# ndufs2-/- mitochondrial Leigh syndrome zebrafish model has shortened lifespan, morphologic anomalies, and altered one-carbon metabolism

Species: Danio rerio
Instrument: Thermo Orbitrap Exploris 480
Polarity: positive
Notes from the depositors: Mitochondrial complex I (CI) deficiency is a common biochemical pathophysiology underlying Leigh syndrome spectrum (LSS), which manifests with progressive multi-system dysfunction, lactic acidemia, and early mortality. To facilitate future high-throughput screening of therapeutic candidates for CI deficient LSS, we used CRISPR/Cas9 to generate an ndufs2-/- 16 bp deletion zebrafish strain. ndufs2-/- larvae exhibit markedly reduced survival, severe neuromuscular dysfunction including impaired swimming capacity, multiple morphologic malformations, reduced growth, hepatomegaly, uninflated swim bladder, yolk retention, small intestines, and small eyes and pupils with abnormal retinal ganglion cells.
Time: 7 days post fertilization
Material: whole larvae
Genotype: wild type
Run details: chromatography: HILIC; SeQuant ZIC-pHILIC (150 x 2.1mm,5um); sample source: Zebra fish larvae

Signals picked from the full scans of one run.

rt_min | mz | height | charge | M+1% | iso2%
4.87 | 278.084 | 5.4e5 | - | - | -
4.87 | 238.089 | 4.5e5 | - | - | -
4.87 | 268.133 | 3.4e5 | - | - | -
4.87 | 236.084 | 2.7e5 | - | - | -
4.87 | 318.075 | 2.3e5 | - | - | -
4.87 | 276.181 | 1.9e5 | - | - | -
4.87 | 236.067 | 1.4e5 | - | - | -
4.87 | 219.065 | 1.3e5 | - | - | -
4.87 | 270.149 | 1.3e5 | - | - | -
4.87 | 188.055 | 1.0e5 | - | - | -
4.87 | 338.172 | 9.1e4 | - | - | -
4.87 | 837.621 | 7.9e4 | - | - | -
4.87 | 612.182 | 7.5e4 | - | - | -
4.87 | 209.080 | 7.4e4 | - | - | -
4.89 | 233.150 | 6.2e5 | 1 | 14 | -
4.89 | 295.067 | 4.4e5 | - | - | -
4.89 | 651.129 | 3.1e5 | - | - | -
4.89 | 197.001 | 2.1e5 | - | - | -
4.89 | 378.090 | 1.9e5 | - | - | -
4.89 | 529.170 | 1.8e5 | - | - | -
4.89 | 236.090 | 1.7e5 | - | - | -
4.89 | 689.085 | 9.8e4 | - | - | -
4.89 | 160.025 | 7.9e4 | - | - | -
4.89 | 311.041 | 7.5e4 | - | - | -
4.89 | 476.102 | 7.1e4 | - | - | -
4.92 | 533.186 | 9.7e5 | - | - | -
4.92 | 296.147 | 8.8e5 | 1 | 12 | -
4.92 | 635.155 | 7.0e5 | 1 | 24 | -
4.92 | 115.087 | 3.4e5 | - | - | -
4.92 | 464.218 | 1.5e5 | - | - | -
4.92 | 318.088 | 1.4e5 | - | - | -
4.92 | 930.248 | 8.4e4 | - | - | -
4.94 | 555.168 | 9.2e5 | 1 | 25 | -
4.94 | 239.091 | 9.0e5 | 1 | 11 | -
4.94 | 165.065 | 6.0e5 | - | - | -
4.94 | 132.102 | 4.7e5 | - | - | -
4.94 | 497.163 | 4.3e5 | 1 | 24 | -
4.94 | 396.115 | 2.2e5 | - | - | -
4.94 | 475.181 | 1.7e5 | - | - | -
4.94 | 571.142 | 1.1e5 | - | - | -
4.94 | 336.062 | 1.1e5 | - | - | -
4.94 | 178.073 | 9.0e4 | - | - | -
4.94 | 872.242 | 7.9e4 | - | - | -
4.94 | 405.235 | 7.6e4 | - | - | -
4.94 | 828.553 | 7.2e4 | - | - | -
4.94 | 188.128 | 7.1e4 | - | - | -
4.97 | 229.155 | 5.8e5 | - | - | -
4.97 | 238.090 | 4.2e5 | - | - | -
4.97 | 238.097 | 3.4e5 | - | - | -
4.97 | 593.124 | 2.6e5 | - | - | -
4.97 | 555.156 | 2.2e5 | - | - | -
4.97 | 521.273 | 2.2e5 | - | - | -
4.97 | 158.118 | 2.1e5 | - | - | -
4.97 | 238.099 | 2.0e5 | - | - | -
4.97 | 204.029 | 1.1e5 | - | - | -
4.97 | 744.592 | 1.0e5 | - | - | -
4.97 | 274.166 | 8.2e4 | - | - | -
4.97 | 674.115 | 6.6e4 | - | - | -
4.99 | 356.037 | 1.0e6 | 1 | 16 | 9
4.99 | 340.063 | 9.4e5 | - | - | -
4.99 | 230.139 | 5.1e5 | 1 | 15 | -
4.99 | 261.073 | 1.9e5 | - | - | -
4.99 | 304.187 | 1.7e5 | - | - | -
4.99 | 199.002 | 1.7e5 | - | - | -
4.99 | 290.172 | 1.4e5 | - | - | -
4.99 | 519.145 | 1.3e5 | - | - | -
4.99 | 471.164 | 1.1e5 | - | - | -
4.99 | 277.047 | 9.0e4 | - | - | -
4.99 | 184.065 | 8.4e4 | - | - | -
4.99 | 153.064 | 7.3e4 | - | - | -
4.99 | 614.352 | 6.9e4 | - | - | -
4.99 | 348.177 | 6.8e4 | - | - | -
5.01 | 577.150 | 5.0e5 | 1 | 18 | -
5.01 | 298.032 | 3.6e5 | - | - | -
5.01 | 372.011 | 3.1e5 | - | - | -
5.01 | 240.121 | 1.8e5 | - | - | -
5.01 | 85.029 | 1.6e5 | - | - | -
5.01 | 181.010 | 1.6e5 | - | - | -
5.01 | 196.984 | 1.6e5 | - | - | -
5.01 | 615.106 | 8.0e4 | - | - | -
5.04 | 203.139 | 1.2e6 | 1 | 11 | -
5.04 | 282.058 | 4.3e5 | - | - | -
5.04 | 159.065 | 1.4e5 | - | - | -
5.04 | 168.077 | 1.1e5 | - | - | -
5.04 | 256.095 | 7.2e4 | - | - | -
5.04 | 551.152 | 6.9e4 | - | - | -
5.04 | 165.091 | 6.9e4 | - | - | -
5.06 | 190.155 | 4.8e5 | - | - | -
5.06 | 263.137 | 1.0e5 | - | - | -
5.06 | 280.130 | 6.9e4 | - | - | -
5.08 | 332.040 | 2.6e5 | - | - | -
5.08 | 206.068 | 1.8e5 | - | - | -
5.08 | 242.152 | 1.2e5 | - | - | -
5.08 | 115.123 | 8.1e4 | - | - | -
5.08 | 611.158 | 7.5e4 | - | - | -
5.11 | 252.073 | 7.7e5 | 1 | 12 | -
5.11 | 316.066 | 4.2e5 | - | - | -
5.11 | 234.063 | 3.6e5 | - | - | -
5.11 | 271.075 | 3.2e5 | - | - | -
5.13 | 253.119 | 2.2e5 | - | - | -
5.13 | 338.048 | 1.0e5 | - | - | -
5.13 | 354.022 | 8.7e4 | - | - | -
5.13 | 670.335 | 7.4e4 | - | - | -
5.16 | 583.256 | 7.0e5 | 1 | 36 | 9
5.16 | 162.076 | 5.2e5 | - | - | -
5.16 | 220.130 | 3.9e5 | - | - | -
5.16 | 619.816 | 9.2e4 | - | - | -
5.16 | 822.455 | 8.1e4 | - | - | -
5.16 | 148.097 | 7.9e4 | - | - | -
5.16 | 342.239 | 6.7e4 | - | - | -
5.18 | 189.124 | 3.6e5 | - | - | -
5.18 | 294.145 | 1.2e5 | - | - | -
5.18 | 231.084 | 1.1e5 | - | - | -
5.18 | 583.393 | 9.1e4 | - | - | -
5.18 | 132.987 | 7.3e4 | - | - | -
5.20 | 614.424 | 1.6e5 | - | - | -
5.20 | 156.113 | 1.2e5 | - | - | -
5.20 | 292.201 | 1.1e5 | - | - | -
5.20 | 194.103 | 1.0e5 | - | - | -
5.20 | 229.159 | 7.4e4 | - | - | -
5.23 | 126.066 | 1.2e6 | 1 | 7 | -
5.23 | 437.251 | 2.3e5 | 1 | 33 | -
5.23 | 635.341 | 1.4e5 | 1 | 38 | -
5.23 | 195.065 | 1.0e5 | - | - | -
5.23 | 727.357 | 9.7e4 | - | - | -
5.23 | 407.266 | 8.3e4 | - | - | -
5.23 | 246.134 | 8.0e4 | - | - | -
5.23 | 252.171 | 6.7e4 | - | - | -
5.25 | 237.075 | 9.1e5 | - | - | -
5.25 | 335.059 | 7.4e5 | - | - | -
5.25 | 613.173 | 6.8e5 | 1 | 19 | -
5.25 | 112.051 | 4.8e5 | - | - | -
5.25 | 280.042 | 4.6e5 | 1 | 11 | -
5.25 | 635.155 | 4.5e5 | - | - | -
5.25 | 651.129 | 3.4e5 | 1 | 32 | -
5.25 | 214.065 | 2.7e5 | - | - | -
5.25 | 673.111 | 1.9e5 | - | - | -
5.25 | 657.137 | 1.3e5 | - | - | -
5.25 | 400.072 | 9.4e4 | - | - | -
5.25 | 250.080 | 8.4e4 | - | - | -
5.25 | 318.088 | 8.4e4 | - | - | -
5.25 | 266.054 | 8.0e4 | - | - | -
5.25 | 908.266 | 7.9e4 | - | - | -
5.25 | 514.227 | 6.8e4 | - | - | -
5.25 | 394.068 | 6.7e4 | - | - | -
5.28 | 219.134 | 8.9e5 | 1 | 12 | -
5.28 | 134.081 | 5.2e5 | - | - | -
5.28 | 286.151 | 4.5e5 | 1 | 11 | -
5.28 | 258.060 | 3.1e5 | - | - | -
5.28 | 629.147 | 1.9e5 | - | - | -
5.28 | 320.182 | 1.8e5 | - | - | -
5.28 | 269.161 | 1.5e5 | - | - | -
5.28 | 228.098 | 1.5e5 | - | - | -
5.28 | 318.192 | 1.1e5 | - | - | -
5.28 | 311.990 | 9.9e4 | - | - | -
5.28 | 318.086 | 8.8e4 | - | - | -
5.28 | 553.140 | 8.6e4 | - | - | -
5.28 | 318.075 | 8.6e4 | - | - | -
5.28 | 493.119 | 7.3e4 | - | - | -
5.30 | 202.155 | 9.9e5 | 1 | 10 | -
5.30 | 466.121 | 8.4e5 | 1 | 18 | 11
5.30 | 296.016 | 3.5e5 | 1 | 13 | -
5.30 | 354.153 | 3.2e5 | 1 | 16 | -
5.30 | 317.998 | 1.4e5 | - | - | -
5.30 | 483.147 | 1.3e5 | - | - | -
5.30 | 591.192 | 1.2e5 | - | - | -
5.30 | 341.067 | 1.2e5 | - | - | -
5.30 | 401.288 | 1.1e5 | - | - | -
5.30 | 340.051 | 8.2e4 | - | - | -
5.30 | 192.052 | 7.9e4 | - | - | -
5.30 | 274.034 | 7.9e4 | - | - | -
5.30 | 488.103 | 7.9e4 | - | - | -
5.32 | 280.130 | 1.2e5 | - | - | -
5.32 | 236.085 | 1.0e5 | - | - | -
5.32 | 152.071 | 1.0e5 | - | - | -
5.32 | 164.092 | 8.1e4 | - | - | -
5.32 | 307.127 | 7.3e4 | - | - | -
5.32 | 419.244 | 6.6e4 | - | - | -
5.35 | 223.108 | 1.9e5 | - | - | -
5.35 | 361.209 | 1.6e5 | - | - | -
5.35 | 333.972 | 6.7e4 | - | - | -
5.37 | 500.356 | 9.9e5 | 1 | 27 | -
5.37 | 373.282 | 2.5e5 | - | - | -
5.37 | 260.161 | 1.8e5 | - | - | -
5.37 | 221.096 | 1.1e5 | - | - | -
5.37 | 302.024 | 9.0e4 | - | - | -
5.37 | 186.996 | 7.3e4 | - | - | -
5.39 | 354.105 | 3.1e5 | 1 | 19 | -
5.39 | 202.071 | 2.1e5 | - | - | -
5.39 | 146.165 | 2.0e5 | - | - | -
5.39 | 185.059 | 2.0e5 | - | - | -
5.39 | 283.127 | 1.6e5 | - | - | -
5.39 | 144.928 | 1.5e5 | - | - | -
5.39 | 376.087 | 1.5e5 | - | - | -
5.39 | 160.902 | 1.2e5 | - | - | -
5.39 | 299.101 | 9.6e4 | - | - | -
5.39 | 247.004 | 9.2e4 | - | - | -
5.39 | 201.124 | 8.7e4 | - | - | -
5.39 | 98.058 | 7.6e4 | - | - | -
5.39 | 392.061 | 7.3e4 | - | - | -
5.39 | 179.036 | 6.6e4 | - | - | -
5.42 | 183.062 | 1.3e6 | - | - | -
5.42 | 218.150 | 9.7e5 | - | - | -
5.42 | 87.044 | 6.4e5 | - | - | -
5.42 | 215.139 | 5.8e5 | 1 | 9 | -
5.42 | 331.198 | 2.2e5 | - | - | -
5.42 | 151.144 | 1.8e5 | - | - | -
5.42 | 336.095 | 1.3e5 | - | - | -
5.42 | 728.395 | 8.8e4 | - | - | -
5.42 | 128.954 | 8.4e4 | - | - | -
5.42 | 565.804 | 8.0e4 | - | - | -
5.42 | 432.246 | 6.7e4 | - | - | -
5.44 | 387.272 | 4.3e5 | 1 | 24 | -
5.44 | 461.179 | 1.3e5 | - | - | -
5.44 | 157.097 | 8.6e4 | - | - | -
5.44 | 180.979 | 7.2e4 | - | - | -
5.44 | 230.141 | 6.8e4 | - | - | -
5.47 | 226.025 | 2.3e5 | - | - | -
5.47 | 246.145 | 2.2e5 | - | - | -
5.47 | 772.275 | 1.3e5 | - | - | -
5.47 | 184.057 | 1.2e5 | - | - | -
5.47 | 270.059 | 1.0e5 | - | - | -
5.49 | 179.005 | 1.2e6 | 1 | 8 | -
5.49 | 88.076 | 1.0e6 | - | - | -
5.49 | 193.155 | 8.4e5 | 1 | 9 | -
5.49 | 210.051 | 4.6e5 | - | - | -
5.49 | 307.044 | 3.7e5 | 1 | 19 | -
5.49 | 131.049 | 1.9e5 | - | - | -
5.49 | 107.049 | 1.3e5 | - | - | -
5.49 | 254.089 | 1.3e5 | - | - | -
5.49 | 248.077 | 9.8e4 | - | - | -
5.49 | 740.908 | 9.8e4 | - | - | -
5.49 | 1072.591 | 9.7e4 | - | - | -
5.49 | 190.087 | 8.5e4 | - | - | -
5.49 | 207.113 | 7.3e4 | - | - | -
5.51 | 263.197 | 1.1e6 | 1 | 15 | -
5.51 | 262.165 | 7.6e5 | 1 | 12 | -
5.51 | 87.044 | 5.6e5 | - | - | -
5.51 | 291.071 | 5.2e5 | 1 | 19 | -
5.51 | 103.054 | 3.8e5 | - | - | -
5.51 | 149.060 | 2.8e5 | - | - | -
5.51 | 177.135 | 1.5e5 | - | - | -
5.51 | 571.267 | 1.2e5 | - | - | -
5.51 | 294.214 | 1.1e5 | - | - | -
5.51 | 458.309 | 1.1e5 | - | - | -
5.51 | 184.181 | 9.8e4 | - | - | -
5.51 | 402.235 | 8.9e4 | - | - | -
5.51 | 846.294 | 8.5e4 | 1 | 76 | -
5.51 | 611.185 | 7.6e4 | - | - | -
5.51 | 120.966 | 7.4e4 | - | - | -
5.54 | 164.057 | 1.5e5 | - | - | -
5.54 | 351.157 | 1.2e5 | - | - | -
5.54 | 258.145 | 1.1e5 | - | - | -
5.54 | 87.092 | 7.4e4 | - | - | -
5.56 | 189.124 | 6.3e5 | - | - | -
5.56 | 216.055 | 2.7e5 | - | - | -
5.56 | 740.406 | 1.4e5 | - | - | -
5.56 | 102.092 | 1.3e5 | - | - | -
5.56 | 758.223 | 1.0e5 | - | - | -
5.56 | 282.080 | 7.5e4 | - | - | -
5.59 | 269.089 | 9.9e5 | 1 | 15 | -
5.59 | 352.245 | 4.9e5 | - | - | -
5.59 | 491.306 | 4.4e5 | 1 | 30 | -
5.59 | 204.120 | 2.8e5 | - | - | -
5.59 | 475.178 | 2.5e5 | - | - | -
5.59 | 459.205 | 2.0e5 | - | - | -
5.59 | 677.235 | 1.7e5 | - | - | -
5.59 | 317.156 | 1.7e5 | - | - | -
5.59 | 85.028 | 1.6e5 | - | - | -
5.59 | 226.777 | 1.6e5 | - | - | -
5.59 | 576.284 | 1.4e5 | - | - | -
5.59 | 168.026 | 1.2e5 | - | - | -
5.59 | 175.090 | 8.0e4 | - | - | -
5.61 | 134.081 | 6.8e5 | - | - | -
5.61 | 200.077 | 4.3e5 | 1 | 19 | -
5.61 | 437.210 | 3.2e5 | - | - | -
5.61 | 236.163 | 2.6e5 | - | - | -
5.61 | 320.131 | 2.6e5 | - | - | -
5.61 | 241.104 | 2.5e5 | - | - | -
5.61 | 347.193 | 1.8e5 | - | - | -
5.61 | 329.175 | 1.8e5 | - | - | -
5.61 | 242.079 | 1.7e5 | - | - | -
5.61 | 218.088 | 1.4e5 | - | - | -
5.61 | 205.120 | 1.4e5 | - | - | -
5.61 | 244.078 | 1.3e5 | - | - | -
5.61 | 560.156 | 1.3e5 | - | - | -
5.61 | 257.081 | 1.2e5 | - | - | -
5.61 | 576.130 | 1.2e5 | - | - | -
5.61 | 469.324 | 1.1e5 | - | - | -
5.61 | 358.099 | 1.1e5 | - | - | -
5.61 | 544.182 | 1.1e5 | - | - | -
5.61 | 640.327 | 1.0e5 | - | - | -
5.61 | 377.146 | 9.1e4 | - | - | -
5.63 | 226.105 | 4.3e5 | - | - | -
5.63 | 176.137 | 3.5e5 | - | - | -
5.63 | 451.220 | 3.5e5 | - | - | -
5.63 | 152.057 | 2.5e5 | - | - | -
5.63 | 287.208 | 2.4e5 | - | - | -
5.63 | 342.125 | 2.3e5 | - | - | -
5.63 | 245.048 | 1.6e5 | - | - | -
5.63 | 226.776 | 1.4e5 | - | - | -
5.63 | 257.143 | 1.4e5 | - | - | -
5.63 | 133.099 | 1.1e5 | - | - | -
5.63 | 702.381 | 1.1e5 | - | - | -
5.63 | 661.261 | 1.1e5 | - | - | -
5.63 | 170.097 | 8.2e4 | - | - | -
5.63 | 213.100 | 7.1e4 | - | - | -
5.63 | 261.149 | 6.7e4 | - | - | -
5.66 | 233.150 | 8.6e5 | 1 | 10 | -
5.66 | 274.125 | 3.9e5 | - | - | -
5.66 | 177.137 | 3.5e5 | - | - | -
5.66 | 329.183 | 2.8e5 | - | - | -
5.66 | 275.120 | 2.2e5 | - | - | -
5.66 | 1171.126 | 1.5e5 | 2 | 121 | -
5.66 | 408.150 | 1.3e5 | - | - | -
5.66 | 222.072 | 1.2e5 | - | - | -
5.66 | 96.045 | 1.2e5 | - | - | -
5.66 | 282.222 | 9.8e4 | - | - | -
5.66 | 184.003 | 8.2e4 | - | - | -
5.66 | 773.276 | 6.6e4 | - | - | -
5.68 | 171.077 | 2.9e5 | - | - | -
5.68 | 315.076 | 2.3e5 | - | - | -
5.68 | 204.127 | 1.7e5 | - | - | -
5.68 | 359.117 | 1.6e5 | - | - | -
5.68 | 184.097 | 1.3e5 | - | - | -
5.68 | 391.238 | 1.1e5 | - | - | -
5.68 | 123.941 | 9.6e4 | - | - | -
5.68 | 256.067 | 9.2e4 | - | - | -
5.68 | 144.066 | 8.8e4 | - | - | -
5.68 | 912.454 | 7.1e4 | - | - | -
5.71 | 171.149 | 1.4e6 | - | - | -
5.71 | 376.143 | 7.4e5 | - | - | -
5.71 | 202.108 | 2.8e5 | - | - | -
5.71 | 242.100 | 2.2e5 | - | - | -
5.71 | 365.034 | 7.8e4 | - | - | -
5.71 | 403.081 | 6.6e4 | - | - | -
5.73 | 264.082 | 2.4e5 | - | - | -
5.73 | 280.056 | 1.7e5 | - | - | -
5.73 | 448.241 | 1.2e5 | - | - | -
5.73 | 107.967 | 1.2e5 | - | - | -
5.73 | 809.590 | 9.0e4 | - | - | -
5.73 | 419.055 | 7.8e4 | - | - | -
5.75 | 140.002 | 6.6e5 | - | - | -
5.75 | 200.049 | 3.0e5 | - | - | -
5.75 | 337.058 | 1.1e5 | - | - | -
5.75 | 710.864 | 9.5e4 | - | - | -
5.75 | 317.183 | 8.3e4 | - | - | -
5.75 | 133.080 | 7.8e4 | - | - | -
5.75 | 527.283 | 7.0e4 | - | - | -
5.78 | 185.059 | 3.3e5 | - | - | -
5.78 | 359.266 | 2.3e5 | - | - | -
5.78 | 127.123 | 2.2e5 | - | - | -
5.78 | 84.081 | 1.6e5 | - | - | -
5.78 | 234.085 | 1.5e5 | - | - | -
5.78 | 175.108 | 1.4e5 | - | - | -
5.78 | 643.367 | 1.1e5 | - | - | -
5.78 | 406.112 | 1.1e5 | - | - | -
5.78 | 587.388 | 1.0e5 | - | - | -
5.78 | 718.861 | 9.0e4 | - | - | -
5.78 | 676.334 | 8.3e4 | - | - | -
5.78 | 156.077 | 7.3e4 | - | - | -
5.78 | 476.253 | 6.9e4 | - | - | -
5.80 | 951.499 | 2.6e5 | 1 | 48 | -
5.80 | 130.086 | 1.3e5 | - | - | -
5.80 | 218.139 | 1.1e5 | - | - | -
5.80 | 239.070 | 8.1e4 | - | - | -
5.80 | 390.138 | 7.1e4 | - | - | -
5.82 | 464.288 | 1.5e5 | - | - | -
5.82 | 128.954 | 1.2e5 | - | - | -
5.82 | 714.405 | 7.1e4 | - | - | -
5.82 | 184.145 | 7.1e4 | - | - | -
5.85 | 195.123 | 1.4e5 | - | - | -
5.85 | 460.314 | 1.1e5 | - | - | -
5.85 | 223.112 | 1.0e5 | - | - | -
5.87 | 174.124 | 1.1e6 | 1 | 8 | -
5.87 | 144.928 | 2.2e5 | - | - | -
5.87 | 160.902 | 2.0e5 | - | - | -
5.87 | 247.004 | 1.6e5 | - | - | -
5.87 | 262.978 | 1.3e5 | - | - | -
5.87 | 249.083 | 9.1e4 | - | - | -
5.87 | 262.982 | 6.7e4 | - | - | -
5.90 | 162.076 | 6.9e5 | 1 | 6 | -
5.90 | 248.150 | 5.5e5 | 1 | 13 | -
5.90 | 192.135 | 9.4e4 | - | - | -
5.90 | 164.067 | 7.1e4 | - | - | -
5.90 | 187.108 | 6.7e4 | - | - | -
5.92 | 171.150 | 1.4e6 | - | - | -
5.92 | 604.350 | 4.1e5 | 1 | 27 | -
5.92 | 124.024 | 2.7e5 | - | - | -
5.92 | 129.102 | 2.4e5 | - | - | -
5.92 | 199.064 | 2.1e5 | - | - | -
5.92 | 95.061 | 1.4e5 | - | - | -
5.92 | 273.145 | 9.9e4 | - | - | -
5.92 | 265.057 | 7.2e4 | - | - | -
5.92 | 186.076 | 6.7e4 | - | - | -
5.94 | 160.046 | 1.7e5 | - | - | -
5.94 | 291.118 | 1.6e5 | - | - | -
5.94 | 294.084 | 1.4e5 | - | - | -
5.94 | 282.049 | 1.1e5 | - | - | -
5.94 | 634.838 | 9.0e4 | - | - | -
